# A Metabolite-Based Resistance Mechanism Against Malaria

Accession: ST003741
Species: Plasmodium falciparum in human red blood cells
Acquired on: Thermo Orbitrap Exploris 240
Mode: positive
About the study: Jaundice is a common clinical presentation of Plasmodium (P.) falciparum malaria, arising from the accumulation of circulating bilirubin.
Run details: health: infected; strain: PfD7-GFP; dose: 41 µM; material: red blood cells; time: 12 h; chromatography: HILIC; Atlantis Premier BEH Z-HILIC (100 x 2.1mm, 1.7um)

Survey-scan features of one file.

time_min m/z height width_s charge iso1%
1.03 168.123 1.3e5 18 - -
1.03 189.052 1.3e5 7 - -
1.03 225.126 1.1e5 7 - -
1.03 277.085 9.8e4 6 - -
1.03 243.182 9.4e4 7 2 42
1.03 840.387 9.4e4 6 - -
1.03 721.240 8.8e4 6 - -
1.03 156.113 8.3e4 6 - -
1.04 74.060 1.1e5 25 - -
1.04 328.213 8.5e4 7 - -
1.06 123.055 5.7e5 7 - -
1.06 284.187 3.2e5 12 - -
1.06 90.091 1.2e5 19 - -
1.06 283.190 7.4e4 13 - -
1.12 196.154 1.3e5 13 1 12
1.12 388.316 7.0e4 28 - -
1.16 88.075 2.6e5 7 - -
1.19 375.321 2.5e5 20 - -
1.19 139.123 1.7e5 18 1 14
1.19 240.161 9.3e4 15 - -
1.21 75.100 2.5e5 23 - -
1.21 175.086 1.9e5 18 1 11
1.21 115.123 1.7e5 22 - -
1.22 113.107 2.6e5 20 - -
1.24 97.039 2.5e5 10 - -
1.26 80.020 4.3e5 6 - -
1.26 60.044 3.7e5 6 - -
1.26 376.324 6.6e4 18 - -
1.27 343.331 8.4e4 19 - -
1.29 80.020 4.8e5 5 - -
1.32 228.268 1.1e5 21 1 21
1.33 88.075 2.9e5 10 - -
1.33 310.222 9.5e4 7 - -
1.35 708.510 4.3e5 16 1 47
1.35 182.081 3.9e5 9 - -
1.35 432.279 1.5e5 19 - -
1.35 146.980 1.1e5 18 - -
1.35 326.378 6.7e4 24 - -
1.36 388.253 1.9e5 17 1 21
1.36 476.306 1.2e5 10 - -
1.36 364.341 1.0e5 30 - -
1.36 352.232 8.8e4 20 - -
1.38 283.175 4.1e5 6 1 16
1.38 344.227 3.5e5 8 - -
1.38 328.232 2.9e5 6 1 19
1.38 287.080 1.9e5 135 - -
1.38 198.076 1.3e5 5 - -
1.38 253.263 1.2e5 17 1 23
1.38 360.362 1.0e5 21 - -
1.38 520.332 8.0e4 15 1 29
1.39 428.373 4.9e5 4 1 26
1.39 170.117 4.0e5 4 - -
1.39 212.091 3.1e5 6 - -
1.39 167.154 3.0e5 5 1 11
1.39 188.128 2.4e5 4 - -
1.39 361.139 2.2e5 4 - -
1.39 333.144 2.1e5 5 1 24
1.39 315.133 1.8e5 4 - -
1.39 654.131 1.6e5 5 - -
1.39 414.357 1.5e5 4 - -
1.39 393.165 1.5e5 5 - -
1.39 424.342 1.4e5 3 - -
1.39 214.253 1.2e5 9 - -
1.39 619.163 1.2e5 7 1 41
1.39 386.326 9.8e4 4 - -
1.39 321.130 8.0e4 4 - -
1.41 277.104 2.7e5 5 - -
1.41 261.130 1.7e5 4 - -
1.41 690.108 1.1e5 6 1 53
1.41 328.213 1.0e5 6 - -
1.41 79.011 9.9e4 13 - -
1.43 260.185 1.5e5 4 - -
1.43 182.190 8.5e4 10 - -
1.44 217.104 3.9e5 5 - -
1.44 212.149 3.5e5 5 - -
1.44 233.078 3.2e5 5 - -
1.44 284.187 2.6e5 4 - -
1.44 77.133 1.8e5 4 - -
1.44 408.368 1.3e5 37 - -
1.44 512.415 1.1e5 41 - -
1.44 89.059 9.2e4 8 - -
1.44 177.112 9.0e4 5 - -
1.44 133.086 8.8e4 6 - -
1.44 283.191 6.6e4 5 - -
1.47 482.404 1.6e5 168 - -
1.47 662.237 1.5e5 6 - -
1.47 391.149 1.1e5 12 - -
1.47 698.213 9.8e4 5 - -
1.47 298.185 6.8e4 9 - -
1.49 452.394 1.4e5 24 - -
1.49 350.326 1.0e5 39 - -
1.49 540.446 8.0e4 26 - -
1.49 600.466 7.0e4 19 - -
1.50 186.221 4.2e5 10 - -
1.50 114.066 2.8e5 40 - -
1.50 301.957 1.7e5 9 - -
1.50 698.090 1.4e5 6 - -
1.50 526.430 1.3e5 149 1 52
1.50 686.169 1.1e5 45 - -
1.50 341.243 1.1e5 9 - -
1.50 705.242 1.1e5 6 - -
1.50 735.269 9.1e4 5 - -
1.50 614.482 8.0e4 25 - -
1.50 233.095 6.7e4 7 - -
1.52 76.039 3.9e5 21 - -
1.52 669.178 3.8e5 13 1 41
1.52 661.233 3.8e5 9 - -
1.52 661.173 3.2e5 6 1 41
1.52 438.378 2.5e5 146 - -
1.52 803.296 2.2e5 4 1 37
1.52 68.243 2.1e5 7 - -
1.52 720.233 2.0e5 13 - -
1.52 68.687 2.0e5 13 - -
1.52 154.045 1.8e5 16 - -
1.52 655.206 1.7e5 7 1 27
1.52 380.336 1.4e5 76 - -
1.52 468.389 1.2e5 241 - -
1.52 698.141 1.1e5 9 - -
1.52 674.216 1.1e5 4 - -
1.52 223.943 9.8e4 7 - -
1.52 154.296 7.7e4 8 - -
1.53 151.096 5.6e5 4 - -
1.53 77.244 3.5e5 6 - -
1.53 61.010 3.0e5 19 - -
1.53 214.107 2.9e5 3 - -
1.53 450.320 1.9e5 6 - -
1.53 496.420 1.2e5 30 - -
1.53 556.441 1.0e5 25 - -
1.53 660.165 1.0e5 8 - -
1.53 316.211 9.5e4 4 - -
1.53 661.216 6.8e4 17 - -
1.55 697.189 5.0e5 6 1 32
1.55 466.328 4.9e5 4 - -
1.55 158.038 4.9e5 4 - -
1.55 201.138 4.7e5 3 - -
1.55 738.222 4.5e5 3 - -
1.55 202.180 3.8e5 3 - -
1.55 120.047 3.8e5 6 - -
1.55 132.102 2.6e5 96 - -
1.55 139.123 2.1e5 4 - -
1.55 480.344 1.9e5 4 - -
1.55 62.018 1.7e5 5 - -
1.55 633.254 1.7e5 5 - -
1.55 482.359 1.6e5 4 - -
1.55 260.185 1.5e5 6 - -
1.55 298.273 1.0e5 8 - -
1.55 379.150 9.5e4 7 - -
1.55 244.190 9.5e4 16 - -
1.55 114.055 8.0e4 10 - -
1.56 496.339 4.8e5 4 - -
1.56 706.218 2.6e5 18 1 53
1.56 524.370 2.2e5 4 - -
1.56 487.351 1.6e5 4 - -
1.56 676.214 1.1e5 7 - -
1.56 166.086 7.9e4 15 - -
1.56 420.331 7.4e4 25 - -
1.56 632.169 7.0e4 10 - -
1.58 128.143 3.7e5 3 - -
1.58 660.212 1.6e5 23 - -
1.58 682.167 1.6e5 13 - -
1.58 690.108 1.2e5 55 - -
1.59 84.080 1.3e5 7 - -
1.59 94.032 1.2e5 18 - -
1.61 146.117 7.9e4 4 - -
1.63 616.208 5.1e5 10 1 31
1.63 146.154 2.8e5 4 - -
1.63 68.464 2.0e5 12 - -
1.63 617.204 1.5e5 29 - -
1.63 652.148 1.1e5 22 - -
1.63 674.134 1.1e5 54 - -
1.64 293.149 8.0e4 4 - -
1.64 614.482 7.4e4 21 - -
1.66 139.050 4.7e5 5 - -
1.66 334.222 1.1e5 6 - -
1.66 217.154 1.0e5 4 - -
1.66 121.039 7.7e4 6 - -
1.67 194.117 2.1e5 10 - -
1.67 188.164 7.2e4 6 - -
1.69 176.074 3.1e5 7 - -
1.69 337.036 1.2e5 6 - -
1.69 331.165 8.9e4 6 - -
1.69 344.138 8.5e4 6 - -
1.70 163.042 5.8e5 6 1 7
1.70 835.285 2.7e5 6 1 47
1.70 321.062 1.6e5 5 - -
1.70 675.211 1.3e5 42 - -
1.70 343.118 1.3e5 4 - -
1.70 145.031 8.2e4 5 - -
1.72 83.060 3.0e5 24 - -
1.73 102.127 5.9e5 10 1 10
1.73 122.096 1.2e5 60 - -
1.73 98.071 7.0e4 12 - -
1.75 173.082 6.8e4 4 - -
1.76 195.122 4.3e5 8 - -
1.76 88.112 8.1e4 11 - -
1.76 616.124 7.0e4 29 - -
1.78 358.207 8.2e4 13 - -
1.81 171.149 3.1e5 39 - -
1.81 168.060 1.1e5 10 - -
1.83 190.047 9.3e4 13 - -
1.83 118.122 8.5e4 9 - -
1.83 466.315 7.5e4 14 - -
1.84 293.149 1.1e5 6 - -
1.86 195.122 4.7e5 4 - -
1.86 781.238 1.1e5 13 1 35
1.86 169.062 7.0e4 12 - -
1.87 114.066 2.7e5 10 - -
1.87 212.072 2.2e5 15 - -
1.90 80.025 4.7e5 4 - -
1.90 61.048 1.7e5 25 - -
1.90 314.180 1.4e5 16 - -
1.90 184.096 7.0e4 15 - -
1.92 84.081 1.5e5 33 - -
1.92 617.152 8.7e4 13 - -
1.92 170.072 7.0e4 13 - -
1.93 195.122 4.4e5 12 - -
1.93 791.242 2.6e5 10 - -
1.93 159.047 2.2e5 10 - -
1.95 194.117 2.0e5 20 - -
1.95 162.057 1.1e5 10 - -
1.95 87.026 7.3e4 10 - -
1.96 258.169 4.4e5 9 1 13
1.98 795.249 1.3e5 13 1 60
1.98 792.245 1.2e5 11 1 38
1.99 76.039 2.6e5 16 - -
1.99 251.077 1.6e5 8 1 14
1.99 266.138 1.3e5 13 - -
2.04 79.019 9.9e4 5 - -
2.04 397.153 9.5e4 10 - -
2.06 97.076 2.1e5 18 - -
2.06 244.154 1.1e5 18 1 22
2.06 160.108 1.0e5 8 - -
2.06 267.145 7.3e4 11 - -
2.09 651.144 3.2e5 35 - -
2.09 171.149 2.8e5 10 - -
2.09 194.117 1.7e5 6 - -
2.10 121.076 2.3e5 5 - -
2.12 353.047 1.4e5 8 1 22
2.12 653.140 9.2e4 31 - -
2.12 692.183 6.9e4 6 1 55
2.13 130.086 2.4e5 12 - -
2.15 375.321 9.5e4 34 - -
2.15 253.128 7.2e4 17 - -
2.16 118.086 2.0e5 40 - -
2.18 76.039 2.6e5 11 - -
2.18 100.112 1.9e5 37 - -
2.18 708.510 8.7e4 47 1 40
2.18 298.185 8.5e4 27 - -
2.18 270.154 7.4e4 16 - -
2.19 152.070 2.3e5 6 - -
2.19 136.061 1.7e5 5 - -
2.19 275.110 9.0e4 15 - -
2.19 246.097 8.8e4 9 - -
2.21 61.048 1.7e5 110 - -
2.22 171.149 3.1e5 8 - -
2.24 81.017 4.2e5 23 - -
2.24 347.123 1.5e5 11 1 24
2.24 785.249 7.1e4 14 1 44
2.26 152.070 2.7e5 6 - -
2.26 194.117 1.9e5 10 - -
2.33 377.145 2.4e5 12 1 21
2.33 194.117 1.8e5 9 - -
2.33 68.464 7.7e4 50 - -
2.36 616.163 4.1e5 6 - -
2.39 168.065 3.0e5 8 - -
2.39 76.039 2.4e5 6 - -
2.39 192.159 6.9e4 18 - -
2.46 182.103 4.5e5 4 - -
2.46 181.083 1.5e5 4 - -
2.47 138.049 5.8e5 4 - -
2.47 200.085 1.4e5 9 - -
2.47 99.091 7.3e4 11 - -
2.49 68.576 3.1e5 47 - -
2.49 190.089 2.3e5 19 1 14
2.49 616.208 1.6e5 44 - -
2.49 246.206 7.2e4 14 - -
2.49 208.133 6.8e4 17 - -
2.50 83.060 3.4e5 36 - -
2.50 171.149 2.9e5 41 - -
2.50 137.042 2.3e5 3 - -
2.50 728.189 2.3e5 9 1 51
2.50 744.163 7.0e4 6 - -
2.52 137.041 1.3e5 6 - -
2.53 134.117 4.0e5 5 - -
2.55 176.005 1.8e5 16 - -
2.55 268.104 1.5e5 26 - -
2.55 254.159 8.1e4 30 - -
2.55 137.987 7.4e4 18 - -
2.56 83.060 2.8e5 5 - -
2.56 258.953 1.3e5 18 - -
2.56 750.219 1.2e5 18 - -
2.56 274.927 6.7e4 18 - -
2.58 170.081 5.6e5 5 - -
2.58 76.039 2.6e5 5 - -
2.58 663.452 8.2e4 50 - -
2.59 176.999 2.5e5 12 - -
2.59 209.102 1.7e5 15 - -
2.59 680.479 1.3e5 47 1 55
2.59 375.009 1.1e5 15 - -
2.59 231.083 7.9e4 16 - -
2.61 311.040 1.0e5 16 - -
2.61 328.011 7.6e4 10 - -
2.63 83.060 3.5e5 58 - -
2.63 76.039 2.8e5 15 - -
2.63 465.042 7.8e4 12 - -
2.63 175.998 7.3e4 15 - -
2.63 210.135 7.2e4 18 - -
2.64 195.099 2.2e5 16 - -
2.64 160.031 2.1e5 17 - -
2.64 616.202 1.6e5 18 - -
2.64 274.081 1.2e5 13 - -
2.66 307.122 2.3e5 16 - -
2.66 130.159 2.3e5 53 - -
2.67 118.086 2.5e5 102 - -
2.67 251.139 1.1e5 15 - -
2.69 118.061 8.4e4 14 - -
2.70 158.154 1.6e5 18 - -
2.72 137.049 3.8e5 5 - -
2.72 76.039 2.9e5 20 - -
2.72 137.049 2.7e5 7 - -
2.72 337.132 2.0e5 14 1 19
2.73 124.039 1.5e5 25 - -
2.73 234.150 1.5e5 9 1 15
2.73 232.135 9.8e4 10 - -
2.75 226.100 1.3e5 15 - -
2.75 94.065 1.2e5 14 - -
2.75 276.101 1.1e5 17 - -
2.78 166.072 1.7e5 12 - -
2.79 449.191 7.9e4 8 - -
2.81 435.175 1.9e5 8 1 13
2.81 334.146 1.6e5 8 1 18
2.81 338.178 1.6e5 7 - -
2.81 346.164 1.4e5 8 - -
2.81 328.064 1.2e5 8 - -
2.81 310.147 1.2e5 7 - -
2.81 536.228 8.6e4 6 - -
2.81 535.232 8.2e4 7 - -
2.81 337.182 8.1e4 7 - -
2.81 429.093 7.8e4 6 - -
2.81 448.194 7.3e4 6 - -
2.83 436.195 4.2e5 7 1 15
2.83 335.142 3.6e5 9 1 12
2.83 435.199 3.0e5 7 - -
2.83 434.179 2.5e5 8 1 11
2.83 329.061 2.1e5 8 1 14
2.83 407.168 1.3e5 6 - -
2.83 349.158 1.2e5 10 - -
2.83 534.212 1.0e5 7 - -
2.83 313.087 8.5e4 7 - -
2.83 508.197 7.8e4 5 - -
2.83 348.161 7.0e4 9 - -
2.84 307.135 4.1e5 7 1 10
2.84 163.123 2.1e5 20 1 13
2.84 408.164 1.9e5 6 1 12
2.84 433.183 1.3e5 7 - -
2.84 334.170 9.0e4 8 - -
2.84 345.168 8.2e4 7 - -
2.84 434.203 6.8e4 7 - -
2.89 676.207 8.7e4 12 1 41
2.89 690.108 6.7e4 18 1 39
2.92 84.081 1.7e5 148 - -
2.92 669.179 1.1e5 19 1 32
2.93 200.085 1.6e5 13 - -
2.95 167.092 1.4e5 23 - -
3.01 172.133 3.1e5 91 - -
3.01 203.183 2.6e5 18 1 7
3.01 247.135 7.8e4 9 - -
3.04 276.180 1.3e5 21 1 14
3.06 195.122 4.7e5 87 - -
3.06 194.117 1.5e5 9 - -
3.07 114.066 2.9e5 73 - -
3.07 697.210 7.7e4 38 1 44
3.09 171.149 2.9e5 52 - -
3.10 247.136 8.6e4 15 - -
3.12 137.046 3.5e5 18 - -
3.12 76.039 2.7e5 8 - -
3.12 700.137 1.1e5 45 - -
3.12 248.141 9.0e4 15 - -
3.12 862.312 7.9e4 13 1 53
3.12 660.213 7.6e4 33 1 42
3.13 684.163 1.9e5 43 1 42
3.13 706.219 9.4e4 34 1 47
3.18 194.117 1.7e5 8 - -
3.26 194.117 1.9e5 15 - -
3.26 218.143 1.1e5 6 - -
3.26 707.239 1.0e5 33 - -
3.37 60.081 1.6e5 19 - -
3.40 375.321 1.2e5 39 1 27
3.44 190.107 3.9e5 14 1 9
3.55 147.117 2.1e5 26 - -
3.55 231.170 1.1e5 26 - -
3.58 195.122 2.6e5 8 - -
3.58 104.121 1.0e5 9 - -
3.60 105.104 3.5e5 6 - -
3.60 104.092 1.3e5 6 - -
3.60 104.100 9.3e4 13 - -
3.60 104.135 7.2e4 7 - -
3.63 104.121 1.5e5 5 - -
3.63 104.094 8.9e4 6 - -
3.66 76.039 2.6e5 46 - -
